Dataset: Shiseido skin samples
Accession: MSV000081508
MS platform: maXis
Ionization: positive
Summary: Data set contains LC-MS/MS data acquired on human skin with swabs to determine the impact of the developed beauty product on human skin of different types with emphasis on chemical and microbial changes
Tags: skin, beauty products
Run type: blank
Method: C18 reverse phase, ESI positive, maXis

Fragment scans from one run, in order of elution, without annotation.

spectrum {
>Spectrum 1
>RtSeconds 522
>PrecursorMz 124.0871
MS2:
123.0912, 112
123.9035, 7
124.0869, 1000
124.1495, 12
}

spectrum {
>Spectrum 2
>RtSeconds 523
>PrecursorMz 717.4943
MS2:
211.1156, 47
235.1028, 35
249.1468, 35
252.1265, 37
257.1652, 32
267.1819, 41
268.1319, 39
284.1259, 32
291.1841, 32
333.1634, 43
347.1788, 33
360.2117, 35
432.2808, 45
433.2215, 41
435.2571, 33
459.2288, 42
459.2709, 46
461.2528, 64
461.2873, 67
547.3909, 34
561.4071, 125
562.4155, 34
579.4335, 36
697.5027, 43
714.4777, 72
714.5298, 80
715.4918, 364
717.4886, 1000
}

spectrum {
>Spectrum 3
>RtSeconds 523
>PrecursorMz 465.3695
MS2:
99.0454, 102
107.0891, 181
121.1003, 112
131.0840, 45
137.0980, 134
147.1138, 139
155.0720, 136
159.0750, 50
165.1328, 131
172.9918, 168
175.1108, 104
175.1581, 173
179.1158, 162
179.1790, 125
193.1231, 302
193.1845, 106
211.1308, 126
215.1796, 130
216.1113, 64
219.2094, 45
267.1584, 77
325.2779, 120
326.1114, 166
389.3412, 110
449.3280, 85
457.1998, 56
463.3648, 179
465.3632, 1000
}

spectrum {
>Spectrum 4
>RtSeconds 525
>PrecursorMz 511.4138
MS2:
93.0719, 54
95.0856, 37
111.0848, 35
123.0466, 26
133.1008, 50
149.0970, 33
149.1358, 32
165.0952, 23
191.1354, 16
193.1195, 109
194.1325, 33
195.1413, 44
211.1330, 221
235.1650, 27
237.1444, 24
243.1405, 19
259.1366, 20
275.2639, 24
313.2078, 23
431.3526, 25
456.3077, 24
476.3855, 20
478.3498, 17
508.4127, 17
509.2610, 18
509.3251, 16
509.3764, 17
511.4107, 1000
}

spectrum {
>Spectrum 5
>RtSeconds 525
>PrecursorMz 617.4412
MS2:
173.0966, 39
191.1400, 38
193.1197, 36
258.1083, 34
317.1712, 40
319.2263, 38
333.1689, 377
335.1826, 84
359.1761, 82
361.1679, 40
361.1970, 84
361.2426, 44
361.2876, 51
362.2034, 97
363.2164, 165
411.3571, 49
429.3672, 38
430.3876, 38
515.3718, 54
543.3981, 69
543.4535, 44
544.4039, 40
571.4410, 44
574.3701, 43
600.4444, 40
615.4182, 331
615.4731, 152
617.4365, 1000
}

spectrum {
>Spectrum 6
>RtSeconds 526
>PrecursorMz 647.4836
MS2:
128.0796, 38
135.1113, 39
139.1192, 41
141.1278, 36
187.0979, 41
189.1676, 34
212.0926, 41
229.1987, 36
252.1197, 34
305.1673, 51
335.1797, 85
335.2177, 43
344.2407, 43
347.2185, 304
361.2012, 98
362.2125, 38
363.2094, 54
389.2262, 83
391.2426, 248
392.2458, 118
393.2664, 34
411.3597, 52
431.2767, 35
475.3433, 50
523.3730, 47
644.4591, 100
645.4672, 1000
647.4759, 832
}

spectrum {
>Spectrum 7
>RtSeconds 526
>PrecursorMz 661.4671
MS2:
135.0816, 41
211.0872, 47
217.1163, 57
251.0463, 38
259.1752, 46
267.0875, 38
301.1738, 48
302.1921, 39
307.1205, 41
343.2223, 49
345.1799, 40
348.2124, 46
359.1766, 37
361.2360, 42
375.2164, 51
377.2029, 42
377.2353, 43
378.2659, 44
379.2076, 36
390.2368, 38
403.2285, 53
405.2225, 55
415.3261, 38
423.9144, 40
481.3920, 37
658.4633, 81
659.4694, 562
661.4639, 1000
}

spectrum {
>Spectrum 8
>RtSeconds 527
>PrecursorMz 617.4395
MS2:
101.0603, 30
124.0866, 28
159.1139, 28
199.0740, 35
213.1654, 26
249.1472, 38
263.1613, 49
275.1257, 28
275.1624, 44
281.2071, 27
289.1766, 29
301.2441, 25
331.1536, 47
333.1646, 174
334.1645, 40
335.1785, 135
348.1852, 27
361.2062, 56
361.2344, 48
363.2125, 104
395.3674, 28
411.3583, 35
440.3613, 30
527.3024, 26
614.4066, 49
615.4211, 243
615.4633, 120
617.4392, 1000
}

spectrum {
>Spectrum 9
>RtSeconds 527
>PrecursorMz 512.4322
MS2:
99.0437, 76
101.0620, 43
107.0863, 61
109.0710, 91
111.0810, 72
129.0551, 51
131.0830, 52
163.1146, 51
167.1593, 53
175.1149, 151
181.1179, 46
189.0850, 36
193.1212, 122
195.1401, 48
195.1607, 55
197.1183, 35
211.1325, 1000
212.1365, 117
259.1157, 54
289.1734, 38
313.2645, 41
397.3379, 39
415.3216, 70
433.2408, 34
460.3053, 40
465.3646, 49
509.4009, 72
510.3929, 36
}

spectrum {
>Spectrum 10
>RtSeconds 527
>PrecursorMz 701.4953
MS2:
192.1864, 51
233.1070, 51
262.2537, 230
263.2563, 59
293.1915, 48
329.2059, 58
333.1735, 75
347.2177, 46
359.2205, 50
361.1969, 63
369.2063, 57
411.3598, 66
417.2259, 116
419.2370, 135
431.2801, 59
441.2501, 57
443.2846, 47
445.2535, 91
446.2586, 64
447.2770, 129
518.5119, 53
519.4833, 47
680.5505, 80
685.4582, 67
698.4603, 48
698.5208, 75
699.4814, 554
701.4924, 1000
}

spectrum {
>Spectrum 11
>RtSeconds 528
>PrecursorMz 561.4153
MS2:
111.0406, 23
127.0734, 17
139.0730, 21
140.0735, 20
150.1365, 16
151.0787, 15
153.1179, 14
169.0867, 16
173.1310, 18
175.1086, 19
217.1201, 14
249.1111, 15
250.1126, 15
261.1869, 21
276.1592, 16
277.1401, 42
279.1593, 20
305.1709, 377
306.1769, 66
414.1518, 24
428.2894, 19
453.3682, 18
541.4579, 16
558.4566, 17
559.4012, 152
559.4709, 17
559.5160, 68
561.4125, 1000
}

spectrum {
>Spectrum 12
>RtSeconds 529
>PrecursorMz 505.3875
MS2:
109.0642, 20
127.0934, 25
153.1287, 29
154.0269, 24
171.1049, 22
175.0799, 28
203.1027, 21
225.1677, 20
229.1882, 15
237.1437, 26
249.1469, 29
262.1400, 18
327.1617, 22
413.3496, 16
417.3503, 18
445.2794, 17
461.4077, 16
476.3897, 14
485.3882, 20
489.4043, 19
498.9452, 12
502.3974, 11
503.0211, 24
503.3221, 18
503.3796, 53
503.4167, 21
503.4550, 12
505.3868, 1000
}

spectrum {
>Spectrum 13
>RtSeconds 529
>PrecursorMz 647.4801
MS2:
109.1057, 39
123.0757, 51
189.1299, 37
207.0680, 49
261.1416, 43
273.1800, 37
293.1678, 40
309.2213, 40
347.2207, 298
348.2252, 53
361.1999, 107
362.2458, 39
363.2157, 94
363.2333, 63
364.2188, 74
389.2003, 42
389.2322, 85
391.2445, 393
392.2473, 122
395.2767, 46
411.3578, 53
500.4060, 51
517.4125, 67
548.2239, 49
573.4319, 41
644.4582, 82
645.4686, 910
647.4820, 1000
}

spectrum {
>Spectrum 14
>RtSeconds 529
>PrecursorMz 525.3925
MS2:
147.1375, 93
215.0832, 52
215.1660, 21
216.8340, 18
217.9071, 37
228.0479, 83
243.1324, 95
245.1865, 50
253.1919, 72
305.2251, 58
342.9102, 77
363.8266, 56
392.8712, 65
396.8353, 31
399.3719, 56
413.2981, 73
413.3397, 61
462.3927, 56
464.3634, 52
522.3969, 66
522.5922, 58
523.2656, 110
523.4006, 323
525.3928, 1000
}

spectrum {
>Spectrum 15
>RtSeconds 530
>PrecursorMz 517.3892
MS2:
95.0902, 21
111.0773, 14
133.1015, 20
151.0757, 20
163.1080, 42
211.1261, 22
219.1016, 14
220.1667, 27
223.1364, 20
231.1032, 18
233.0789, 18
233.1156, 283
234.1116, 15
235.1291, 25
262.1514, 24
263.1642, 87
293.1370, 16
415.2065, 28
457.8272, 17
461.2814, 18
465.4021, 22
466.3272, 16
466.8331, 17
480.4337, 16
481.4299, 17
514.4197, 16
515.3729, 185
517.3869, 1000
}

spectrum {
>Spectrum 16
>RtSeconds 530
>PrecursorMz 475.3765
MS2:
97.0666, 37
107.0859, 22
109.0670, 55
191.1046, 175
193.1118, 27
217.1153, 26
240.9298, 28
268.2694, 25
310.0020, 7
311.1025, 7
322.1833, 13
344.8121, 21
370.1116, 9
410.7724, 20
431.1202, 28
437.3980, 22
441.3767, 26
459.3618, 25
473.3624, 630
475.3764, 1000
}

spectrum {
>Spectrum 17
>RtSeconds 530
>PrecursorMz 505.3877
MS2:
107.0857, 71
111.0798, 52
123.0616, 64
133.1008, 59
143.1277, 58
195.1019, 55
215.7685, 12
220.1025, 71
247.1302, 49
249.1485, 62
251.1251, 52
283.3442, 12
352.8282, 75
420.8237, 74
421.2830, 30
421.8186, 33
499.3448, 29
502.3881, 103
503.2855, 37
503.3197, 96
503.4041, 12
503.4568, 25
505.3864, 1000
}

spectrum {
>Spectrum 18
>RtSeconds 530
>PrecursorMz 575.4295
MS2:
111.1263, 85
171.1154, 77
177.1316, 90
181.0985, 70
193.1149, 112
209.1229, 102
213.1079, 76
221.1588, 65
263.1587, 529
263.2038, 72
279.2151, 93
289.1420, 68
291.1565, 170
317.1649, 121
319.1863, 135
342.1236, 76
387.3181, 111
431.3282, 86
432.3602, 63
465.3222, 95
488.3889, 113
501.3027, 63
533.3747, 67
558.3235, 100
573.4101, 647
573.5292, 103
573.7055, 67
575.4276, 1000
}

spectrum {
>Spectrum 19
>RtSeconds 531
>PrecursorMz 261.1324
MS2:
219.1114, 84
261.1304, 1000
}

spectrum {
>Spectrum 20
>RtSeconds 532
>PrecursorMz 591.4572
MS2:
110.1055, 75
133.1056, 71
156.1149, 92
187.1486, 96
209.0827, 77
259.9262, 104
263.1691, 81
293.1631, 78
300.2375, 78
305.1312, 69
305.1664, 134
307.1441, 71
307.1877, 929
308.1907, 208
310.1800, 75
318.1798, 187
333.2075, 109
335.1805, 69
411.3586, 105
449.4260, 72
459.3555, 70
488.3128, 73
531.4282, 86
588.4356, 160
588.5587, 74
589.4435, 980
589.5463, 120
591.4532, 1000
}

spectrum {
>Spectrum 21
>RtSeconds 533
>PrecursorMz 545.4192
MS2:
85.0629, 21
95.0458, 22
151.0468, 31
153.0854, 28
177.0900, 29
182.0958, 31
227.1242, 29
249.1082, 20
261.1455, 467
261.1815, 40
261.2067, 30
262.1480, 63
287.1738, 45
288.1823, 23
289.1736, 46
291.1992, 32
329.2468, 21
399.2356, 21
413.2716, 21
419.3467, 21
431.3102, 36
487.3829, 20
512.9542, 20
528.4332, 36
542.4161, 47
543.3196, 22
543.3965, 214
545.4148, 1000
}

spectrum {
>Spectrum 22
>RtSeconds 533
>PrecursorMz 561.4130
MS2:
83.0486, 30
131.0849, 26
147.0420, 64
165.0889, 32
193.1181, 23
223.1344, 22
239.1696, 21
255.1931, 23
257.1456, 21
259.1630, 21
274.1426, 24
275.1230, 30
277.1430, 61
278.1369, 23
291.1930, 29
295.1459, 21
303.1916, 59
305.1344, 23
305.1759, 55
317.2138, 22
355.3193, 25
407.3441, 26
495.7090, 28
543.4084, 21
558.4236, 118
559.4008, 201
559.5149, 1000
561.4117, 759
}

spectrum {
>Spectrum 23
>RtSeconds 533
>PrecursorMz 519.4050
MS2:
113.0595, 30
119.0856, 44
127.1385, 29
172.1240, 29
183.0131, 29
201.1316, 25
233.1105, 18
235.1314, 507
236.1349, 125
251.1630, 44
261.1468, 118
262.1501, 33
263.1508, 38
264.1570, 24
341.2233, 37
367.3006, 27
391.3202, 37
413.3256, 47
419.2473, 23
430.3698, 30
450.3120, 26
472.0008, 26
489.4048, 24
501.3852, 48
516.3690, 36
516.4169, 38
517.3834, 702
519.4014, 1000
}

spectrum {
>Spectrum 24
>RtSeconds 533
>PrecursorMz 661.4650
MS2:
201.1655, 23
229.1673, 24
235.1146, 26
261.1475, 45
269.1880, 29
307.1604, 26
319.1987, 31
361.1909, 28
375.2160, 23
377.2266, 22
383.1425, 26
385.2486, 25
403.2436, 66
404.2450, 26
405.2241, 50
411.3542, 39
439.2021, 79
467.3656, 33
489.3508, 33
495.2689, 63
551.3130, 35
601.4482, 24
607.3948, 31
608.4153, 23
640.4510, 25
658.4809, 55
659.4816, 353
661.4660, 1000
}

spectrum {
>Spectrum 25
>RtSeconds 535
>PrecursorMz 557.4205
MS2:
92.0608, 55
139.0343, 37
143.1100, 55
147.0417, 118
148.0478, 49
161.0575, 53
167.1065, 109
209.1123, 43
209.1508, 36
222.1524, 47
227.1887, 45
247.0947, 46
259.1253, 39
273.1052, 49
275.1665, 130
301.1771, 509
301.2314, 52
302.1839, 125
355.0691, 40
435.3379, 38
509.3939, 39
515.3954, 46
539.3847, 40
540.4308, 39
554.3714, 48
555.4023, 322
555.5285, 62
557.4141, 1000
}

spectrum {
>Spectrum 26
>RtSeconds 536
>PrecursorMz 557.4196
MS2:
93.0724, 64
145.1264, 62
163.1119, 62
167.1070, 49
168.1135, 81
191.1086, 130
197.1481, 55
209.1196, 123
240.9253, 56
259.2389, 50
273.1447, 113
299.1557, 111
300.1629, 58
301.1737, 68
302.1829, 101
303.1816, 56
333.2997, 50
364.8335, 64
395.3607, 75
396.3541, 57
413.3651, 44
521.4128, 98
522.4262, 69
539.4462, 93
554.4207, 95
555.3998, 259
555.4753, 49
557.4131, 1000
}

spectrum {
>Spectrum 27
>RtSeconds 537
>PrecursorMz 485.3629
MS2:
132.9837, 39
147.1142, 32
155.1000, 36
199.1011, 54
201.0912, 275
229.1206, 41
229.1398, 29
313.2817, 45
314.2737, 32
315.2686, 41
420.8193, 34
439.3079, 28
442.8765, 37
447.3444, 36
467.3672, 64
482.3501, 39
483.3546, 52
485.3559, 1000
}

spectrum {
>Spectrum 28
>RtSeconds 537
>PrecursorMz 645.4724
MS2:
179.1109, 43
217.1202, 50
235.1414, 48
259.1425, 47
317.1530, 42
333.2029, 53
335.1427, 54
343.2237, 68
345.2196, 57
346.2034, 49
350.2678, 45
361.1927, 102
363.2169, 160
364.2253, 45
382.2342, 45
386.2000, 61
387.2371, 87
389.2238, 194
390.2245, 72
391.2422, 485
392.2497, 73
411.3617, 111
479.3655, 105
642.4411, 78
642.4734, 78
642.6650, 69
643.4536, 633
645.4713, 1000
}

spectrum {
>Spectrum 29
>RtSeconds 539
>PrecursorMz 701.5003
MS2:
117.0912, 53
207.1025, 47
249.1093, 59
263.1725, 34
277.1447, 62
335.1876, 34
345.2023, 78
359.2181, 35
375.2013, 34
401.2243, 103
403.2460, 38
417.2241, 237
419.2412, 39
420.2586, 37
429.2473, 44
443.2350, 39
444.2723, 46
445.2520, 67
445.2937, 107
446.2570, 35
447.2692, 155
505.3399, 51
545.4066, 42
571.7331, 34
601.4649, 34
698.4655, 55
699.4871, 555
701.4943, 1000
}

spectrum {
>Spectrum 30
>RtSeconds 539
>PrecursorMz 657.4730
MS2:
167.0670, 34
181.1220, 29
189.1160, 30
237.1481, 32
243.1332, 28
257.1475, 29
261.1478, 25
279.2134, 41
331.2209, 30
341.3046, 29
347.2164, 54
368.1739, 28
375.2146, 51
377.2292, 47
399.2148, 94
401.2283, 732
402.2296, 196
403.2443, 56
431.3384, 44
501.3878, 28
503.3992, 30
541.3948, 27
548.7332, 26
602.6856, 25
655.1421, 26
655.4471, 103
655.4832, 132
657.4670, 1000
}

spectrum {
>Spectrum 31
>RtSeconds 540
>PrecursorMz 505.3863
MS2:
151.0387, 80
179.0676, 128
195.1442, 63
220.1431, 43
227.1880, 15
245.1495, 54
336.9398, 15
363.7938, 68
410.3052, 49
420.8442, 48
485.2771, 58
494.8062, 9
502.2356, 13
503.2916, 21
503.3685, 161
503.4286, 86
505.3831, 1000
}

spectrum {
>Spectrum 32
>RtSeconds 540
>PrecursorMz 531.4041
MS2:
105.0719, 98
143.0664, 78
161.1343, 53
179.1039, 64
207.0968, 69
215.1759, 115
221.1212, 77
223.1306, 85
233.1164, 234
245.0711, 66
263.1649, 49
273.1442, 59
273.1815, 219
274.1777, 44
275.1664, 51
275.1852, 65
373.2850, 54
399.3413, 64
434.3005, 59
457.3586, 60
462.9212, 53
495.4409, 49
501.3822, 75
517.4355, 58
528.3995, 49
529.4171, 684
529.4866, 48
531.4025, 1000
}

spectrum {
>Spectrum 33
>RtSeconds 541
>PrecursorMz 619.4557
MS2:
101.0701, 43
168.0735, 33
173.1326, 33
181.0511, 40
192.0997, 43
217.1138, 43
219.0197, 30
235.1366, 30
261.1393, 41
263.1624, 103
288.1984, 34
291.1575, 32
293.1733, 38
317.1764, 43
333.1631, 33
333.2005, 32
335.1829, 79
345.1991, 31
355.3218, 38
361.2385, 64
363.2162, 195
413.1637, 31
413.3722, 38
501.3829, 41
616.4391, 55
616.9324, 40
617.4411, 471
619.4531, 1000
}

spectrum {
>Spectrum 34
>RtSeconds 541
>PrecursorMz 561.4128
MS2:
113.0568, 36
125.0945, 57
181.0883, 50
213.1641, 52
215.0180, 40
219.0978, 46
241.1542, 39
244.0983, 33
244.1468, 48
249.1144, 50
251.1205, 43
263.1600, 52
275.1482, 77
277.1399, 39
279.1501, 107
304.8575, 46
305.1725, 49
430.4458, 43
459.3670, 42
468.8289, 63
518.2914, 42
523.4422, 47
541.3755, 37
559.1488, 33
559.4254, 353
559.5122, 239
559.5974, 52
561.4123, 1000
}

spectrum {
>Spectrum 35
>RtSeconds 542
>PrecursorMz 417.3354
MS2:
121.9408, 21
169.1162, 58
190.9032, 43
251.1182, 111
338.8688, 61
387.8989, 62
397.3723, 81
398.1457, 58
415.2037, 107
417.3297, 1000
}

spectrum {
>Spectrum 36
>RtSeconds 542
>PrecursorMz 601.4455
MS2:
105.0755, 29
127.0383, 32
189.1601, 28
191.1142, 39
233.1142, 28
273.2211, 33
297.1694, 43
303.1971, 40
315.1551, 89
317.1721, 380
317.2166, 31
318.9034, 32
319.1495, 41
319.1781, 45
334.2109, 30
335.1839, 47
344.2252, 28
345.2040, 260
346.2060, 89
347.2192, 125
393.2723, 36
396.3732, 43
412.3654, 43
504.7100, 30
527.4082, 39
598.5186, 34
599.4316, 316
601.4434, 1000
}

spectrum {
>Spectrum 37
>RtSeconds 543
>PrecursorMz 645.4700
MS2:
110.0950, 30
179.0669, 28
213.1503, 29
249.1159, 29
264.1594, 35
291.2084, 28
295.1620, 29
304.1930, 30
333.1667, 76
334.1729, 30
342.1730, 28
343.2151, 37
347.2208, 34
359.2110, 29
361.2006, 105
361.2328, 34
363.2132, 51
364.2330, 47
387.2185, 108
389.2296, 350
390.2359, 30
391.2470, 47
411.3841, 29
537.5205, 29
562.4104, 29
626.4831, 30
643.4595, 409
645.4692, 1000
}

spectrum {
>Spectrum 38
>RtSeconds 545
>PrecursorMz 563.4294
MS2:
87.0509, 104
93.0681, 130
166.0271, 103
181.0842, 81
209.1699, 105
211.0596, 94
241.1007, 105
270.1986, 100
277.1419, 233
278.1518, 84
279.1514, 221
280.1589, 76
281.2956, 79
282.2770, 90
290.1778, 139
304.1965, 114
305.1776, 128
435.3234, 107
492.4088, 85
494.3963, 74
498.8073, 140
531.4216, 75
546.3586, 132
560.3226, 83
560.4388, 141
560.5190, 83
561.4078, 711
563.4294, 1000
}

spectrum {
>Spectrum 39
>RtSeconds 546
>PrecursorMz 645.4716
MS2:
109.1011, 44
289.2339, 36
319.1903, 46
322.1725, 40
333.2047, 30
335.1691, 43
335.2365, 61
345.2056, 36
347.2178, 57
348.2161, 39
359.1867, 51
360.2226, 33
361.1995, 130
362.1990, 70
363.2168, 100
364.2103, 43
387.2480, 58
389.2308, 329
390.2249, 36
391.2565, 61
396.3743, 39
412.3633, 42
450.3622, 31
491.3641, 30
642.4672, 108
643.4542, 460
643.5605, 64
645.4705, 1000
}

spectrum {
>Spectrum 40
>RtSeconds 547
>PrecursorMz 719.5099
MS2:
188.1110, 90
227.1280, 79
295.1515, 101
345.2047, 111
378.2300, 101
394.2235, 87
404.2391, 79
412.3368, 105
419.2453, 80
433.2484, 108
435.2729, 116
449.2273, 92
459.3221, 94
492.3926, 104
515.3972, 81
519.4009, 85
651.5177, 85
673.4534, 121
679.4698, 82
698.4432, 81
700.5143, 83
703.4838, 114
715.5598, 82
716.1270, 119
716.5274, 194
717.5135, 831
717.6563, 100
719.5059, 1000
}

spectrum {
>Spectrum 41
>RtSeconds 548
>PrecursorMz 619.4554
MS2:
93.0686, 13
97.0642, 16
123.0856, 15
156.1159, 12
211.1114, 12
215.1382, 13
263.1685, 31
293.1666, 13
307.1643, 16
311.2196, 13
316.2264, 14
319.1477, 14
333.1745, 12
335.1761, 13
347.1984, 15
361.2307, 16
363.2111, 160
364.2141, 21
411.3665, 17
425.2659, 13
453.3078, 11
518.3911, 12
531.3920, 15
573.4277, 14
574.4131, 13
616.4625, 27
617.4368, 128
619.4535, 1000
}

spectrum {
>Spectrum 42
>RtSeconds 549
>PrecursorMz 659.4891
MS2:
83.0494, 40
101.0700, 59
149.0917, 54
191.1482, 39
208.1063, 38
237.1149, 46
250.1493, 45
260.1816, 48
263.1555, 55
293.1716, 87
305.1817, 43
347.2283, 42
348.2227, 43
359.1777, 56
361.2130, 44
375.2118, 143
377.1949, 70
377.2355, 52
391.2456, 56
400.2394, 50
401.2281, 548
402.2336, 202
403.2414, 195
404.2485, 40
527.4115, 69
528.4025, 40
657.4739, 820
659.4865, 1000
}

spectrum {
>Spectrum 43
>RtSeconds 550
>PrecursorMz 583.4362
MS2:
91.0547, 61
105.0876, 62
187.1493, 47
189.1306, 77
205.0899, 53
219.1610, 69
233.1779, 50
235.1685, 60
257.2197, 38
266.8672, 64
275.1339, 53
275.1618, 38
278.1861, 55
299.1630, 230
301.1396, 38
327.1891, 46
337.0996, 85
382.8308, 50
447.2881, 61
519.4053, 91
540.3892, 45
550.4725, 47
563.5558, 42
566.8071, 40
567.4626, 67
580.4536, 55
581.4421, 55
583.4304, 1000
}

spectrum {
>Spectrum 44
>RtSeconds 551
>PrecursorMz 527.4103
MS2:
119.0879, 28
120.0877, 48
205.1188, 46
243.1323, 379
244.1342, 46
245.1472, 66
246.1532, 42
273.1537, 38
329.1674, 35
358.8393, 7
388.9666, 22
407.4112, 27
450.9576, 10
524.4376, 25
525.4244, 42
527.4052, 1000
}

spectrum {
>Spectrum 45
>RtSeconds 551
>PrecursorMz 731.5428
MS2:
159.1278, 81
175.1436, 82
202.1732, 90
227.1704, 80
264.1626, 109
265.1048, 70
293.1892, 70
343.2228, 77
350.2382, 73
401.2446, 69
417.2221, 207
431.2982, 75
445.2516, 81
448.2789, 168
450.2660, 68
463.2603, 85
474.2988, 70
475.3026, 179
476.2888, 73
493.3254, 76
494.9538, 73
644.5250, 62
659.4944, 61
715.5521, 70
727.5344, 109
728.5359, 166
729.5239, 1000
731.5403, 910
}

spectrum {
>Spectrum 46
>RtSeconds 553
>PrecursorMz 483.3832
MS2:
95.0744, 39
135.0494, 8
191.1767, 35
227.1411, 226
227.2251, 36
279.2301, 44
325.1997, 18
368.8559, 37
460.7186, 13
467.2473, 40
481.3581, 30
483.3787, 1000
}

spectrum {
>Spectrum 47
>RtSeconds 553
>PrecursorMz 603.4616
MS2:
93.0713, 58
125.1281, 53
135.0537, 91
143.1153, 69
161.0920, 48
246.1945, 63
257.1643, 76
259.1634, 83
261.1939, 49
273.1830, 58
317.1769, 163
317.2140, 55
318.1714, 103
319.1890, 615
344.2296, 65
345.1966, 107
347.2240, 175
348.2168, 76
393.0121, 54
429.2902, 87
430.3334, 48
458.3690, 53
508.6985, 48
513.4053, 53
600.1572, 58
600.4512, 86
601.4413, 664
603.4602, 1000
}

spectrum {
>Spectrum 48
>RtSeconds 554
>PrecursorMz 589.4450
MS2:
111.0419, 32
121.0628, 24
141.0924, 23
147.1203, 25
159.0821, 21
196.1350, 25
262.8816, 31
305.1702, 421
306.1700, 45
307.1826, 60
312.2631, 21
317.1696, 24
319.1825, 25
333.1970, 55
347.2229, 71
348.2223, 41
405.8354, 26
445.3628, 23
521.4214, 27
533.3881, 21
573.4186, 30
586.4512, 21
587.3783, 52
587.4243, 183
587.4818, 50
587.5474, 71
587.7911, 27
589.4432, 1000
}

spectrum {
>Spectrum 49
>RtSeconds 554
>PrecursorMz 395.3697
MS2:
125.1357, 37
133.1025, 76
145.1023, 94
149.1274, 131
171.1173, 126
189.1665, 138
226.9533, 174
233.2355, 91
241.1871, 119
253.1980, 71
254.7267, 23
274.1866, 31
285.2497, 98
289.2941, 161
307.1018, 98
307.6794, 37
322.8495, 107
344.9028, 104
351.2912, 139
363.9051, 44
368.3346, 84
392.3314, 23
392.9075, 45
393.2174, 164
393.3488, 72
395.3668, 1000
}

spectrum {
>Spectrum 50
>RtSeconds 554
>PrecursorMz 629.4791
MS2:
127.0748, 77
149.0945, 71
150.0977, 69
168.1154, 91
190.1233, 58
207.1020, 87
259.1690, 95
299.0570, 79
309.2797, 62
317.1764, 61
329.2157, 78
339.1883, 61
345.2025, 134
347.2168, 1000
348.2158, 115
350.2003, 62
350.2538, 81
373.2381, 372
375.2484, 195
438.3650, 83
485.3882, 65
486.9731, 103
527.3964, 87
563.4410, 60
595.4107, 75
609.5049, 63
626.4894, 73
627.4702, 481
}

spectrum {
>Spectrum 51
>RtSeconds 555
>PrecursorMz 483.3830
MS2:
123.0783, 155
139.9874, 59
147.0536, 318
224.9080, 200
227.1390, 189
394.1471, 203
438.8278, 194
439.8253, 101
445.7462, 234
467.3418, 214
478.9558, 138
480.2913, 37
483.3795, 1000
}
